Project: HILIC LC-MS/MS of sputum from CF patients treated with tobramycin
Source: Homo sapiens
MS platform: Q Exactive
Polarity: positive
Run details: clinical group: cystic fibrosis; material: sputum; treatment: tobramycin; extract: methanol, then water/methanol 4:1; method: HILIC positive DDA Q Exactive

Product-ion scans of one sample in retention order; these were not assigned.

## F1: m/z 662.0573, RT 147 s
90.0609:6 162.0911:3 177.0431:50 179.0404:100 181.0370:41 206.9037:4 283.0492:5 285.0465:48 287.0436:81 289.0399:27 333.8049:4 338.0508:23 340.0462:29 342.0441:19 345.2504:4 379.9383:4 413.4845:5 419.7432:4

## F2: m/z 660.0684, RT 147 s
88.0636:18 90.0606:5 124.8850:2 177.0434:76 179.0405:100 181.0376:22 283.0496:26 285.0462:72 287.0433:62 289.0411:4 336.0528:11 338.0491:37 340.0473:43 342.0450:5

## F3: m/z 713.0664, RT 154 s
88.0635:15 90.0607:3 91.9278:2 177.0434:87 179.0404:95 181.0382:22 230.0464:2 232.0442:12 234.0426:3 283.0493:52 285.0463:100 287.0435:60 288.0064:2 289.0417:8 336.0521:18 338.0501:55 339.0473:3 340.0478:43 342.0452:10 467.0181:2 493.4824:3

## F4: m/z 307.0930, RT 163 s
136.0617:100 137.0661:8 207.9915:17 225.9577:68 243.9680:20 266.9837:4

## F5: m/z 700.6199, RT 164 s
82.0397:3 102.0233:4 136.0618:100 281.2946:21 282.2786:36 283.2815:6 309.3255:9 310.3079:42 315.6988:5 327.3359:5 565.5674:16

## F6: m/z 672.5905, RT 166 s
87.9158:4 136.0618:100 152.0560:5 204.9255:4 281.2946:22 282.2776:71 283.2821:6 299.3059:16 537.5361:13 538.5391:8

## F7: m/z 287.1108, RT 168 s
136.0618:100 137.0663:65 152.0567:88 153.0613:58 154.0611:4

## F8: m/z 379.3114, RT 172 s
136.0615:11 152.0568:1 182.0844:1 243.9502:7 244.9533:1 261.9603:4 379.3110:100

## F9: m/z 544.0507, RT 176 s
90.9419:4 112.8924:4 152.0565:77 166.8650:4 241.9528:100 255.8791:5 259.9624:23 357.0229:34 365.6853:5 393.0023:8 400.2520:4

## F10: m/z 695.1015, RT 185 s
128.9655:5 152.0568:79 241.9525:100 242.9546:9 259.9626:37 357.0245:46 358.0289:6 393.0027:76 394.0032:11 466.3407:5 678.7581:6

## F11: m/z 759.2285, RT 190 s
152.0560:4 174.0385:100 175.0414:3 300.3352:3 306.0803:58 307.0837:10 325.0890:3 382.9416:2 416.7689:3 457.1379:3 518.3849:3 608.1099:3

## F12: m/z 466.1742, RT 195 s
77.0576:4 83.0494:5 83.8953:5 133.9848:4 179.8310:4 225.8404:5 337.0227:63 387.8628:5 393.0859:100 394.0903:30 449.1496:27

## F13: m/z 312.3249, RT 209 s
102.9660:4 105.0334:6 120.1600:4 163.0755:25 225.2583:4 251.7982:5 312.3253:100

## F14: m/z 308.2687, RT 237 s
82.0652:10 152.1433:98 153.1467:16 178.1602:6 308.2690:100

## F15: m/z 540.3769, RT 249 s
95.0854:2 125.8570:2 167.8542:3 216.0631:3 285.7135:3 306.0470:3 310.3089:4 341.3048:100 342.3081:36 361.0272:3 414.7299:3 464.3102:9 482.3246:6 483.3282:5 505.4008:13

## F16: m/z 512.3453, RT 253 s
167.9794:6 196.1390:5 200.7738:5 313.2731:100 314.2762:33 393.2444:6 436.2827:21 451.2589:6 454.2926:11 505.3992:20

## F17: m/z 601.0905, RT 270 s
176.0658:100 177.0694:8 312.0396:3 329.1416:14 330.1439:2 397.1297:22 398.1323:4

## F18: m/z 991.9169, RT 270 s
158.9639:3 176.0657:100 177.0690:6 226.9520:7 312.0397:47 313.0435:2 329.1426:8 397.1295:6 448.0139:7 482.2208:11 516.0002:9

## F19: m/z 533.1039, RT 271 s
176.0657:100 177.0694:8 329.1417:18 330.1438:4 397.1291:12 398.1332:2

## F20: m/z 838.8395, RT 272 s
90.9767:30 158.9640:46 176.0660:11 226.9516:100 227.9549:4 294.9377:7 362.9266:26 430.9142:19

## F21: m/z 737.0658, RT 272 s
90.9767:9 158.9640:14 176.0657:100 177.0686:4 226.9519:16 266.9943:2 312.0382:4 329.1416:18 397.1298:47 398.1301:4

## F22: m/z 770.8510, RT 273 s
90.9766:34 158.9641:48 176.0661:11 226.9516:100 227.9548:2 294.9386:4 329.1431:2 362.9265:20 397.1290:3 430.9146:8

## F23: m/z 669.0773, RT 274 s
176.0657:100 177.0698:6 226.9510:4 312.0406:6 329.1414:14 330.1469:2 397.1295:30 398.1322:5

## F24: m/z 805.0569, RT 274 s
90.9767:2 158.9643:6 176.0657:100 177.0695:5 226.9515:10 312.0400:10 329.1430:17 330.1444:2 397.1295:40 398.1335:8

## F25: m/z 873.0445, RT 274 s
90.9768:4 158.9643:4 176.0657:100 177.0692:4 226.9511:8 312.0401:10 329.1420:15 397.1299:34 398.1326:7 465.9337:2 533.1017:3 815.9267:2

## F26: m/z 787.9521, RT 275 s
158.9639:2 176.0657:100 177.0688:8 184.0735:16 226.9516:4 244.0533:4 312.0396:59 313.0436:6 329.1425:2 448.0165:4 482.2196:5 515.9976:3

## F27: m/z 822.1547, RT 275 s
176.0656:100 177.0694:4 184.0721:3 192.0398:3 194.0218:3 226.0447:2 312.0399:3 329.1425:22 330.1452:3 397.1315:17 482.2181:30 483.2198:9

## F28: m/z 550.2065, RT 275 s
176.0657:100 177.0688:6 194.0221:13 329.1420:12 482.2198:10 483.2229:2

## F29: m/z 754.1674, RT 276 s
176.0657:100 177.0694:11 192.0399:10 194.0221:10 194.0378:3 248.0266:2 329.1414:17 362.0441:2 397.1287:16 415.0855:2 482.2176:22 483.2229:3

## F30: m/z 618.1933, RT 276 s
176.0658:100 177.0688:4 180.9061:2 192.0395:10 193.0440:3 194.0219:18 194.0377:7 312.9053:2 329.1431:16 330.1445:3 347.0978:3 364.8089:2 365.1452:3 397.1300:4 398.1285:2 415.0885:9 482.2184:14 483.2259:3 549.5926:2
